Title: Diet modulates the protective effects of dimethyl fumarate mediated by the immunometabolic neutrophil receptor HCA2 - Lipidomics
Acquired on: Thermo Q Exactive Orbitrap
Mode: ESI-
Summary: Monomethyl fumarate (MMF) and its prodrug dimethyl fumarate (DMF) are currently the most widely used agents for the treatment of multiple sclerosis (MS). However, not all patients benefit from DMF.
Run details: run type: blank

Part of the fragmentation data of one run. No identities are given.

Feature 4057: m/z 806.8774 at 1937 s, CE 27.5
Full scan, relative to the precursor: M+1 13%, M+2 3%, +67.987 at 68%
MZ: 752.6362 | ab: 212
MZ: 602.6235 | ab: 281
MZ: 564.1780 | ab: 240
MZ: 436.8489 | ab: 211
MZ: 248.9605 | ab: 331
MZ: 214.7592 | ab: 209
MZ: 159.1967 | ab: 204
MZ: 133.9323 | ab: 196
MZ: 112.9871 | ab: 407
MZ: 91.9753 | ab: 999

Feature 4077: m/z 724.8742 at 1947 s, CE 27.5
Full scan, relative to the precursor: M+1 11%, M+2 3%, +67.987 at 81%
MZ: 275.9626 | ab: 329
MZ: 248.9612 | ab: 484
MZ: 207.1154 | ab: 292
MZ: 180.9734 | ab: 312
MZ: 112.9871 | ab: 636
MZ: 91.9795 | ab: 343
MZ: 91.9741 | ab: 999
MZ: 82.9530 | ab: 283
MZ: 78.0505 | ab: 253
MZ: 74.9544 | ab: 250

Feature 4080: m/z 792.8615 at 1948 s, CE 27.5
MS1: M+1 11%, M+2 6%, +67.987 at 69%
MZ: 725.2805 | ab: 386
MZ: 579.0122 | ab: 469
MZ: 248.9617 | ab: 627
MZ: 112.9875 | ab: 999
MZ: 91.9772 | ab: 991
MZ: 91.9719 | ab: 710

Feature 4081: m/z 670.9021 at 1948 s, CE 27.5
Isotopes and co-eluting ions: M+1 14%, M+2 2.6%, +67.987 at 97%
MZ: 198.4984 | ab: 500
MZ: 164.4834 | ab: 614
MZ: 91.9777 | ab: 999
MZ: 90.4262 | ab: 571
MZ: 84.5814 | ab: 526
MZ: 67.4433 | ab: 481
MZ: 56.6004 | ab: 469
MZ: 52.6618 | ab: 527

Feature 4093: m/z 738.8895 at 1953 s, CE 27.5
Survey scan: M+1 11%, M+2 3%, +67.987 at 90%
MZ: 456.1287 | ab: 254
MZ: 391.1876 | ab: 265
MZ: 112.9866 | ab: 345
MZ: 91.9795 | ab: 313
MZ: 91.9742 | ab: 999
MZ: 71.0064 | ab: 214
MZ: 68.0634 | ab: 253

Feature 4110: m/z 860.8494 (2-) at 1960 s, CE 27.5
MZ: 1073.7675 | ab: 391
MZ: 997.3480 | ab: 241
MZ: 716.4851 | ab: 220
MZ: 384.8954 | ab: 190
MZ: 316.9476 | ab: 655
MZ: 316.0132 | ab: 168
MZ: 248.9607 | ab: 999
MZ: 234.4581 | ab: 178
MZ: 180.9734 | ab: 160
MZ: 160.2850 | ab: 114

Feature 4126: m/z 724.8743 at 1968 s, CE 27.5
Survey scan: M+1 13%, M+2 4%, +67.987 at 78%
MZ: 626.9172 | ab: 295
MZ: 611.2709 | ab: 298
MZ: 534.2599 | ab: 329
MZ: 353.7035 | ab: 303
MZ: 248.9610 | ab: 338
MZ: 187.9172 | ab: 313
MZ: 179.2193 | ab: 391
MZ: 91.9742 | ab: 999

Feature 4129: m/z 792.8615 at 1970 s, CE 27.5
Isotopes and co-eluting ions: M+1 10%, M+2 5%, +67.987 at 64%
MZ: 344.8802 | ab: 488
MZ: 308.8295 | ab: 474
MZ: 248.9601 | ab: 727
MZ: 138.8803 | ab: 502
MZ: 112.9872 | ab: 722
MZ: 110.0319 | ab: 444
MZ: 91.9778 | ab: 663
MZ: 91.9721 | ab: 999
MZ: 67.9002 | ab: 453
MZ: 59.0139 | ab: 419

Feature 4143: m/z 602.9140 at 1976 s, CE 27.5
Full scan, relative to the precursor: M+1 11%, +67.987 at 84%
MZ: 387.3426 | ab: 465
MZ: 112.9873 | ab: 750
MZ: 91.9773 | ab: 999
MZ: 91.9720 | ab: 710

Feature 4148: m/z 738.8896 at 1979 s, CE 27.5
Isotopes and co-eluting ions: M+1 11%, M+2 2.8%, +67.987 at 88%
MZ: 438.9262 | ab: 710
MZ: 352.6804 | ab: 604
MZ: 171.0469 | ab: 555
MZ: 143.1660 | ab: 544
MZ: 112.9873 | ab: 586
MZ: 91.9783 | ab: 999
MZ: 91.9724 | ab: 901

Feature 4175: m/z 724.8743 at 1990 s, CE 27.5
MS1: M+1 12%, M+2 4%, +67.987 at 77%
MZ: 651.8696 | ab: 345
MZ: 603.1961 | ab: 364
MZ: 491.0661 | ab: 320
MZ: 371.1082 | ab: 404
MZ: 248.9619 | ab: 582
MZ: 215.9369 | ab: 350
MZ: 127.0264 | ab: 276
MZ: 112.9875 | ab: 556
MZ: 102.8525 | ab: 300
MZ: 91.9764 | ab: 999
MZ: 91.9712 | ab: 289
MZ: 80.9436 | ab: 275

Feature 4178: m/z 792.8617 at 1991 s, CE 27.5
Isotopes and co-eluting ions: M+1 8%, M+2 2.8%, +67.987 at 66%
MZ: 646.5912 | ab: 257
MZ: 529.0400 | ab: 235
MZ: 300.8241 | ab: 227
MZ: 248.9624 | ab: 473
MZ: 112.9876 | ab: 314
MZ: 106.0353 | ab: 239
MZ: 91.9757 | ab: 999
MZ: 61.0826 | ab: 231

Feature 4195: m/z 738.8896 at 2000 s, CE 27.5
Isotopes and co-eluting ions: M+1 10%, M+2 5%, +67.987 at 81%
MZ: 498.9280 | ab: 413
MZ: 359.7435 | ab: 342
MZ: 311.9455 | ab: 261
MZ: 248.9590 | ab: 355
MZ: 91.9741 | ab: 999
MZ: 76.1107 | ab: 260
MZ: 61.9054 | ab: 277

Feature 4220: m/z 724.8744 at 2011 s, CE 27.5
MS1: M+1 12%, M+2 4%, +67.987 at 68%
MZ: 248.9596 | ab: 373
MZ: 125.0762 | ab: 191
MZ: 112.9871 | ab: 620
MZ: 91.9742 | ab: 999

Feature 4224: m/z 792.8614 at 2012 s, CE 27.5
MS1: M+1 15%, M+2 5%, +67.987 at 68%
MZ: 769.7601 | ab: 304
MZ: 291.8824 | ab: 268
MZ: 266.2941 | ab: 321
MZ: 248.9610 | ab: 795
MZ: 158.0111 | ab: 285
MZ: 137.8626 | ab: 256
MZ: 112.9872 | ab: 620
MZ: 91.9749 | ab: 999
MZ: 84.8734 | ab: 238

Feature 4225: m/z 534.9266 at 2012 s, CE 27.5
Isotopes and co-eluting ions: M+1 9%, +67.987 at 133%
MZ: 515.6292 | ab: 370
MZ: 494.4060 | ab: 304
MZ: 427.5253 | ab: 357
MZ: 285.0312 | ab: 359
MZ: 281.1444 | ab: 370
MZ: 112.9872 | ab: 508
MZ: 102.0699 | ab: 301
MZ: 91.9753 | ab: 999
MZ: 64.8960 | ab: 289
MZ: 55.9989 | ab: 320

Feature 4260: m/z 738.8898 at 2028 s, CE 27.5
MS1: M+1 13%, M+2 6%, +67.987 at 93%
MZ: 587.4752 | ab: 366
MZ: 536.3159 | ab: 370
MZ: 390.8536 | ab: 436
MZ: 296.3044 | ab: 449
MZ: 112.9864 | ab: 408
MZ: 91.9771 | ab: 999
MZ: 91.9421 | ab: 289
MZ: 84.1071 | ab: 293

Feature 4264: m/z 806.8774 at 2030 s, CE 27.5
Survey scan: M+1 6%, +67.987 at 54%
MZ: 580.8503 | ab: 284
MZ: 372.7376 | ab: 306
MZ: 238.0994 | ab: 268
MZ: 220.1786 | ab: 230
MZ: 182.7831 | ab: 303
MZ: 112.9873 | ab: 340
MZ: 91.9769 | ab: 999

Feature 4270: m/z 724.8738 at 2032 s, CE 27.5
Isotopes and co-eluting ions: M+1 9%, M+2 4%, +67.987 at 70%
MZ: 640.6990 | ab: 293
MZ: 358.8598 | ab: 244
MZ: 248.9609 | ab: 326
MZ: 164.9694 | ab: 220
MZ: 112.9869 | ab: 544
MZ: 91.9757 | ab: 999
MZ: 64.0077 | ab: 186

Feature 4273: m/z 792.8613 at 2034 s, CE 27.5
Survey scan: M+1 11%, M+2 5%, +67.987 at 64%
MZ: 756.9385 | ab: 290
MZ: 556.7206 | ab: 264
MZ: 282.2161 | ab: 270
MZ: 257.8542 | ab: 283
MZ: 248.9604 | ab: 745
MZ: 171.0977 | ab: 259
MZ: 131.9325 | ab: 231
MZ: 118.0607 | ab: 239
MZ: 112.9873 | ab: 595
MZ: 108.9298 | ab: 273
MZ: 91.9771 | ab: 999
MZ: 68.9443 | ab: 215
MZ: 68.0465 | ab: 238
MZ: 56.0333 | ab: 188

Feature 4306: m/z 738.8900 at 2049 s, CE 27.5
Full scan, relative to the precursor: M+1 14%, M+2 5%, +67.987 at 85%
MZ: 415.0300 | ab: 301
MZ: 280.8055 | ab: 236
MZ: 248.9610 | ab: 290
MZ: 244.1108 | ab: 257
MZ: 186.9072 | ab: 264
MZ: 141.0042 | ab: 238
MZ: 91.9769 | ab: 999
MZ: 91.9712 | ab: 545
MZ: 88.9836 | ab: 236

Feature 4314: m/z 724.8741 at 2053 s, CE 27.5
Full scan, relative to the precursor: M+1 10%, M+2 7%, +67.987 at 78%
MZ: 541.0524 | ab: 318
MZ: 433.8683 | ab: 247
MZ: 289.7377 | ab: 260
MZ: 248.9588 | ab: 441
MZ: 158.1493 | ab: 277
MZ: 122.0786 | ab: 240
MZ: 115.9522 | ab: 240
MZ: 112.9872 | ab: 774
MZ: 102.0163 | ab: 330
MZ: 92.8782 | ab: 249
MZ: 91.9745 | ab: 999

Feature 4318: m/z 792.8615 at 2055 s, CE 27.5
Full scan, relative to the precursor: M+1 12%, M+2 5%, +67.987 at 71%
MZ: 594.2250 | ab: 431
MZ: 316.9468 | ab: 477
MZ: 248.9612 | ab: 691
MZ: 209.9917 | ab: 389
MZ: 112.9871 | ab: 610
MZ: 105.9799 | ab: 379
MZ: 91.9788 | ab: 637
MZ: 91.9726 | ab: 999
MZ: 66.0177 | ab: 325

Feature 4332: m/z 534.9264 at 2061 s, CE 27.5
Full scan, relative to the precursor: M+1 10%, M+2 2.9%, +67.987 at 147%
MZ: 433.8331 | ab: 337
MZ: 178.5757 | ab: 322
MZ: 112.9872 | ab: 601
MZ: 93.2152 | ab: 294
MZ: 91.9769 | ab: 999
MZ: 77.7938 | ab: 265
MZ: 52.8205 | ab: 247

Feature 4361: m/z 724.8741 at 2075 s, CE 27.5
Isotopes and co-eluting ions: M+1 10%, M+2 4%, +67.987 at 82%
MZ: 335.7786 | ab: 269
MZ: 248.9608 | ab: 246
MZ: 131.8345 | ab: 236
MZ: 126.0323 | ab: 249
MZ: 112.9872 | ab: 591
MZ: 91.9761 | ab: 999

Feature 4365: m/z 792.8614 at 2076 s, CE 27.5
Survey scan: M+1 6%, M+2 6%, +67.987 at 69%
MZ: 779.0635 | ab: 326
MZ: 253.7393 | ab: 239
MZ: 248.9614 | ab: 594
MZ: 223.0163 | ab: 270
MZ: 112.9872 | ab: 551
MZ: 95.0543 | ab: 202
MZ: 91.9758 | ab: 999
MZ: 68.0161 | ab: 206
MZ: 66.9150 | ab: 186

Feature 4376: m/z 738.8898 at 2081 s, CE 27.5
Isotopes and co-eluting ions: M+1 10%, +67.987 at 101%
MZ: 659.8372 | ab: 331
MZ: 478.0722 | ab: 352
MZ: 422.6584 | ab: 260
MZ: 342.3506 | ab: 252
MZ: 278.9718 | ab: 262
MZ: 147.9441 | ab: 264
MZ: 112.9875 | ab: 325
MZ: 91.9746 | ab: 999

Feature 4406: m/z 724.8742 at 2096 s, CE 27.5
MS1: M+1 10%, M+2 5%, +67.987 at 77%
MZ: 344.0092 | ab: 305
MZ: 248.9586 | ab: 406
MZ: 216.2023 | ab: 278
MZ: 112.9873 | ab: 767
MZ: 108.0945 | ab: 250
MZ: 105.8563 | ab: 235
MZ: 105.1050 | ab: 255
MZ: 99.0797 | ab: 282
MZ: 91.9776 | ab: 999

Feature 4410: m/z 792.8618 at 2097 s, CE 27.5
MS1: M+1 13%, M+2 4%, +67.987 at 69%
MZ: 492.3633 | ab: 345
MZ: 248.9599 | ab: 544
MZ: 180.9753 | ab: 322
MZ: 118.9337 | ab: 292
MZ: 112.9871 | ab: 505
MZ: 91.9769 | ab: 999

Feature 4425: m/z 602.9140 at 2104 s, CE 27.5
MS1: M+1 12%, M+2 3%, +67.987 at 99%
MZ: 410.3853 | ab: 343
MZ: 265.8834 | ab: 281
MZ: 205.0948 | ab: 286
MZ: 112.9869 | ab: 555
MZ: 91.9766 | ab: 999
MZ: 64.0799 | ab: 290
MZ: 62.0781 | ab: 240

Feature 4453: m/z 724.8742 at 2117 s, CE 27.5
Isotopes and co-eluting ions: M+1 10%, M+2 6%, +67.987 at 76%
MZ: 606.8226 | ab: 248
MZ: 446.0781 | ab: 234
MZ: 349.0004 | ab: 252
MZ: 248.9611 | ab: 334
MZ: 241.7419 | ab: 288
MZ: 138.9012 | ab: 263
MZ: 112.9873 | ab: 418
MZ: 112.9464 | ab: 231
MZ: 91.9758 | ab: 999
MZ: 74.0198 | ab: 293

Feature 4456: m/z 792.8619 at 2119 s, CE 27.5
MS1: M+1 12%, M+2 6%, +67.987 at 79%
MZ: 454.7922 | ab: 230
MZ: 421.6934 | ab: 283
MZ: 361.8405 | ab: 253
MZ: 248.9604 | ab: 386
MZ: 180.9745 | ab: 285
MZ: 147.8210 | ab: 228
MZ: 112.9873 | ab: 332
MZ: 91.9749 | ab: 999

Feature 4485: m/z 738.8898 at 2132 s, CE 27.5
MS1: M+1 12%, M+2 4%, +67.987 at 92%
MZ: 496.0791 | ab: 344
MZ: 278.9321 | ab: 290
MZ: 248.9652 | ab: 364
MZ: 112.9870 | ab: 406
MZ: 91.9771 | ab: 999

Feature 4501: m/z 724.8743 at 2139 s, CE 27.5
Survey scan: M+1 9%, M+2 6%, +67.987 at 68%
MZ: 575.4859 | ab: 310
MZ: 302.2834 | ab: 267
MZ: 248.9613 | ab: 380
MZ: 180.9734 | ab: 390
MZ: 112.9874 | ab: 297
MZ: 91.9739 | ab: 999

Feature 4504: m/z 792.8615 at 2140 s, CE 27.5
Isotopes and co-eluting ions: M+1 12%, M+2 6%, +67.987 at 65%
MZ: 316.9491 | ab: 657
MZ: 263.8640 | ab: 353
MZ: 248.9612 | ab: 806
MZ: 180.9741 | ab: 389
MZ: 125.0093 | ab: 356
MZ: 113.9768 | ab: 401
MZ: 112.9871 | ab: 989
MZ: 91.9746 | ab: 999

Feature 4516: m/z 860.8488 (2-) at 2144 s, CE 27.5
MZ: 1644.9362 | ab: 368
MZ: 1077.6273 | ab: 365
MZ: 879.2375 | ab: 302
MZ: 384.9362 | ab: 379
MZ: 348.6473 | ab: 249
MZ: 316.9471 | ab: 920
MZ: 274.0399 | ab: 234
MZ: 248.9604 | ab: 999
MZ: 240.3737 | ab: 216
MZ: 193.2133 | ab: 157
MZ: 180.9737 | ab: 236
MZ: 162.1427 | ab: 148
MZ: 147.4854 | ab: 173
MZ: 142.2444 | ab: 154

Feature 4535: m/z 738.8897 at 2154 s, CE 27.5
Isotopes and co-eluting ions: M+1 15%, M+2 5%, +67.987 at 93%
MZ: 715.7697 | ab: 310
MZ: 429.6792 | ab: 292
MZ: 248.9614 | ab: 266
MZ: 171.1140 | ab: 248
MZ: 132.8543 | ab: 243
MZ: 128.1266 | ab: 214
MZ: 109.8962 | ab: 258
MZ: 95.0962 | ab: 240
MZ: 91.9763 | ab: 999

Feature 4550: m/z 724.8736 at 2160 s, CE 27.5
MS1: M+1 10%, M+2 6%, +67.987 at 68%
MZ: 474.3705 | ab: 295
MZ: 248.9606 | ab: 483
MZ: 239.8065 | ab: 376
MZ: 201.0258 | ab: 291
MZ: 189.0484 | ab: 288
MZ: 180.9735 | ab: 560
MZ: 119.9257 | ab: 326
MZ: 112.9875 | ab: 388
MZ: 91.9736 | ab: 999
MZ: 52.0029 | ab: 262

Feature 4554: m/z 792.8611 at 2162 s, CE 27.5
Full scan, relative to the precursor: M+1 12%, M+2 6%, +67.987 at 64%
MZ: 760.2057 | ab: 562
MZ: 420.4471 | ab: 563
MZ: 248.9602 | ab: 975
MZ: 198.9977 | ab: 452
MZ: 112.9873 | ab: 669
MZ: 91.9775 | ab: 999
MZ: 68.9459 | ab: 394

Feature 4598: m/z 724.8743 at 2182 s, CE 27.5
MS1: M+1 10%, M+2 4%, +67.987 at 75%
MZ: 719.8107 | ab: 343
MZ: 649.2456 | ab: 340
MZ: 545.0672 | ab: 394
MZ: 248.9612 | ab: 509
MZ: 177.0996 | ab: 334
MZ: 119.9187 | ab: 329
MZ: 112.9870 | ab: 377
MZ: 91.9741 | ab: 999

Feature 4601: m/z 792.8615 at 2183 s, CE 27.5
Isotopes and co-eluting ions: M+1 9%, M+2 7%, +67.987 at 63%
MZ: 525.8849 | ab: 263
MZ: 316.9487 | ab: 347
MZ: 248.9603 | ab: 353
MZ: 197.2181 | ab: 239
MZ: 190.9462 | ab: 205
MZ: 180.9743 | ab: 291
MZ: 112.9871 | ab: 361
MZ: 91.9750 | ab: 999

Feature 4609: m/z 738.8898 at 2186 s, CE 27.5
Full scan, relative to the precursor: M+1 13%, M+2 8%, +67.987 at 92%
MZ: 533.8353 | ab: 290
MZ: 261.9029 | ab: 231
MZ: 216.1817 | ab: 240
MZ: 112.9867 | ab: 248
MZ: 91.9802 | ab: 233
MZ: 91.9749 | ab: 999

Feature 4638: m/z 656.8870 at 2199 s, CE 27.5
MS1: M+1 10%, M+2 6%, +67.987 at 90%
MZ: 608.3425 | ab: 309
MZ: 451.5507 | ab: 340
MZ: 394.1612 | ab: 310
MZ: 248.9604 | ab: 481
MZ: 228.9467 | ab: 324
MZ: 213.0732 | ab: 293
MZ: 180.9727 | ab: 322
MZ: 180.1167 | ab: 298
MZ: 112.9876 | ab: 686
MZ: 93.0127 | ab: 289
MZ: 91.9767 | ab: 999
MZ: 82.0176 | ab: 322
MZ: 58.9408 | ab: 266

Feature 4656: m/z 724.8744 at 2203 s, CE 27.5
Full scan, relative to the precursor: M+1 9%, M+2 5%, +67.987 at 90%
MZ: 578.5623 | ab: 217
MZ: 536.9758 | ab: 214
MZ: 254.2670 | ab: 247
MZ: 248.9609 | ab: 733
MZ: 236.9232 | ab: 160
MZ: 210.9957 | ab: 202
MZ: 180.9743 | ab: 231
MZ: 154.0613 | ab: 176
MZ: 112.9868 | ab: 999
MZ: 111.8600 | ab: 220
MZ: 91.9771 | ab: 666
MZ: 61.0864 | ab: 143
MZ: 56.9070 | ab: 135

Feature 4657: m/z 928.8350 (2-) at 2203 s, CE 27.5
MZ: 1193.4873 | ab: 63
MZ: 1055.5405 | ab: 63
MZ: 509.4367 | ab: 65
MZ: 452.9213 | ab: 150
MZ: 384.9353 | ab: 293
MZ: 333.7335 | ab: 53
MZ: 333.6933 | ab: 49
MZ: 316.9480 | ab: 763
MZ: 248.9607 | ab: 999
MZ: 247.9788 | ab: 56
MZ: 242.8083 | ab: 49
MZ: 229.8621 | ab: 52
MZ: 208.8793 | ab: 42
MZ: 180.9738 | ab: 104

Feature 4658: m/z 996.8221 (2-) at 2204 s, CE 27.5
MZ: 1578.4800 | ab: 73
MZ: 1229.5961 | ab: 71
MZ: 865.3563 | ab: 65
MZ: 812.4164 | ab: 61
MZ: 626.5861 | ab: 59
MZ: 588.8992 | ab: 119
MZ: 520.9089 | ab: 156
MZ: 452.9234 | ab: 353
MZ: 384.9358 | ab: 565
MZ: 322.0073 | ab: 63
MZ: 316.9477 | ab: 999
MZ: 248.9606 | ab: 959
MZ: 180.9738 | ab: 254
MZ: 153.5294 | ab: 40

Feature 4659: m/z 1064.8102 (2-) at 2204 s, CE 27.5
MZ: 1702.9109 | ab: 101
MZ: 1486.7745 | ab: 100
MZ: 1420.4081 | ab: 100
MZ: 788.7938 | ab: 89
MZ: 724.8813 | ab: 129
MZ: 656.8854 | ab: 115
MZ: 588.8999 | ab: 156
MZ: 520.9127 | ab: 272
MZ: 452.9234 | ab: 471
MZ: 384.9366 | ab: 623
MZ: 316.9483 | ab: 999
MZ: 316.9157 | ab: 114
MZ: 248.9613 | ab: 738
MZ: 180.9737 | ab: 105

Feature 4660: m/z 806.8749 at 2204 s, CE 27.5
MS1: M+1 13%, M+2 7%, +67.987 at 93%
MZ: 607.0258 | ab: 423
MZ: 546.8273 | ab: 406
MZ: 331.8627 | ab: 363
MZ: 253.9069 | ab: 361
MZ: 248.9610 | ab: 856
MZ: 180.9728 | ab: 406
MZ: 129.9579 | ab: 429
MZ: 112.9872 | ab: 876
MZ: 91.9752 | ab: 999

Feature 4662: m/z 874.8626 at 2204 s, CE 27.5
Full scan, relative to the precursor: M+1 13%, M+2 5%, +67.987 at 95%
MZ: 802.1478 | ab: 224
MZ: 552.3445 | ab: 237
MZ: 316.9472 | ab: 449
MZ: 262.9779 | ab: 220
MZ: 248.9606 | ab: 850
MZ: 213.8595 | ab: 229
MZ: 112.9871 | ab: 914
MZ: 91.9759 | ab: 999
MZ: 90.9989 | ab: 190
MZ: 79.0355 | ab: 200
MZ: 60.9364 | ab: 169

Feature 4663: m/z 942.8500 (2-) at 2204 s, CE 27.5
MZ: 1219.5034 | ab: 178
MZ: 1201.1899 | ab: 173
MZ: 1143.5350 | ab: 193
MZ: 688.8811 | ab: 155
MZ: 470.7919 | ab: 156
MZ: 452.9278 | ab: 212
MZ: 398.9520 | ab: 175
MZ: 384.9352 | ab: 395
MZ: 352.1636 | ab: 142
MZ: 330.9650 | ab: 438
MZ: 316.9479 | ab: 914
MZ: 262.9770 | ab: 277
MZ: 248.9606 | ab: 999
MZ: 180.9745 | ab: 210

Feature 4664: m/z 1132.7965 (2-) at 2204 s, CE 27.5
MZ: 2200.3970 | ab: 169
MZ: 1532.3379 | ab: 137
MZ: 1474.4712 | ab: 145
MZ: 1122.2017 | ab: 158
MZ: 677.4825 | ab: 131
MZ: 588.8958 | ab: 201
MZ: 520.9105 | ab: 426
MZ: 452.9243 | ab: 713
MZ: 437.3459 | ab: 119
MZ: 384.9355 | ab: 656
MZ: 316.9476 | ab: 999
MZ: 248.9615 | ab: 745
MZ: 228.2743 | ab: 113
MZ: 180.9740 | ab: 165

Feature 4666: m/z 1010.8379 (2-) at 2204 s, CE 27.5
MZ: 817.0550 | ab: 160
MZ: 466.9388 | ab: 242
MZ: 452.9243 | ab: 292
MZ: 431.1147 | ab: 135
MZ: 398.9518 | ab: 354
MZ: 384.9362 | ab: 369
MZ: 363.5439 | ab: 168
MZ: 330.9625 | ab: 266
MZ: 316.9477 | ab: 999
MZ: 298.3823 | ab: 117
MZ: 262.9762 | ab: 356
MZ: 254.8835 | ab: 120
MZ: 248.9612 | ab: 929
MZ: 180.9739 | ab: 260

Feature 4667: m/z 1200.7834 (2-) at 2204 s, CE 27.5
MZ: 1991.6836 | ab: 229
MZ: 699.8867 | ab: 173
MZ: 588.9001 | ab: 431
MZ: 576.9655 | ab: 182
MZ: 520.9101 | ab: 465
MZ: 462.6374 | ab: 145
MZ: 452.9232 | ab: 567
MZ: 447.6641 | ab: 137
MZ: 385.7332 | ab: 127
MZ: 384.9365 | ab: 701
MZ: 336.8446 | ab: 160
MZ: 316.9474 | ab: 999
MZ: 248.9606 | ab: 861
MZ: 180.9741 | ab: 193

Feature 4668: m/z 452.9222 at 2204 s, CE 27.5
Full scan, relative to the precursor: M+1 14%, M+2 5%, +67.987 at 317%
MZ: 329.0640 | ab: 90
MZ: 180.9746 | ab: 165
MZ: 180.8889 | ab: 82
MZ: 129.0144 | ab: 86
MZ: 112.9873 | ab: 999
MZ: 91.9763 | ab: 488
MZ: 64.9516 | ab: 70
MZ: 63.9126 | ab: 80
MZ: 60.9692 | ab: 73

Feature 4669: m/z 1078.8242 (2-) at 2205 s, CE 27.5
MZ: 1937.2969 | ab: 313
MZ: 1251.6888 | ab: 211
MZ: 1066.8599 | ab: 238
MZ: 1051.2097 | ab: 254
MZ: 837.8441 | ab: 231
MZ: 817.5981 | ab: 220
MZ: 534.9243 | ab: 271
MZ: 520.9126 | ab: 276
MZ: 452.9245 | ab: 419
MZ: 398.9495 | ab: 276
MZ: 384.9373 | ab: 677
MZ: 330.9639 | ab: 239
MZ: 316.9485 | ab: 761
MZ: 248.9611 | ab: 999

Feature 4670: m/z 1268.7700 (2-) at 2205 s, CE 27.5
MZ: 1879.1307 | ab: 269
MZ: 588.8983 | ab: 389
MZ: 520.9098 | ab: 394
MZ: 452.9226 | ab: 703
MZ: 384.9360 | ab: 820
MZ: 316.9477 | ab: 999
MZ: 248.9612 | ab: 817
MZ: 244.0608 | ab: 155
MZ: 205.6622 | ab: 137
MZ: 182.9478 | ab: 154
MZ: 178.6919 | ab: 139

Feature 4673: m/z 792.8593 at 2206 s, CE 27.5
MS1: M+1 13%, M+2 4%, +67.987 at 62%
MZ: 248.9604 | ab: 851
MZ: 180.9734 | ab: 263
MZ: 135.9021 | ab: 145
MZ: 112.9871 | ab: 999
MZ: 91.9766 | ab: 878

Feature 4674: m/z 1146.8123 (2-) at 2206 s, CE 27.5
MZ: 1916.6737 | ab: 349
MZ: 819.9274 | ab: 324
MZ: 547.9639 | ab: 230
MZ: 520.9113 | ab: 398
MZ: 452.9241 | ab: 351
MZ: 417.2127 | ab: 213
MZ: 398.9503 | ab: 401
MZ: 384.9372 | ab: 857
MZ: 363.6844 | ab: 243
MZ: 339.3249 | ab: 233
MZ: 330.9649 | ab: 399
MZ: 316.9487 | ab: 999
MZ: 312.4058 | ab: 202
MZ: 248.9615 | ab: 835

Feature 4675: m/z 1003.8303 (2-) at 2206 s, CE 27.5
MZ: 896.9142 | ab: 508
MZ: 712.4061 | ab: 502
MZ: 588.9058 | ab: 572
MZ: 520.9059 | ab: 439
MZ: 469.6893 | ab: 399
MZ: 398.0186 | ab: 386
MZ: 384.9372 | ab: 801
MZ: 316.9482 | ab: 664
MZ: 248.9608 | ab: 999
MZ: 230.9501 | ab: 330
MZ: 222.5135 | ab: 346
MZ: 202.8080 | ab: 283
MZ: 142.4393 | ab: 289

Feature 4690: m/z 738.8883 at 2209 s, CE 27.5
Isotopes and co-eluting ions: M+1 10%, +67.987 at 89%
MZ: 699.9664 | ab: 231
MZ: 475.8034 | ab: 285
MZ: 455.4973 | ab: 273
MZ: 402.2931 | ab: 244
MZ: 190.0040 | ab: 267
MZ: 91.9796 | ab: 295
MZ: 91.9745 | ab: 999
MZ: 83.0789 | ab: 226
MZ: 75.0569 | ab: 203
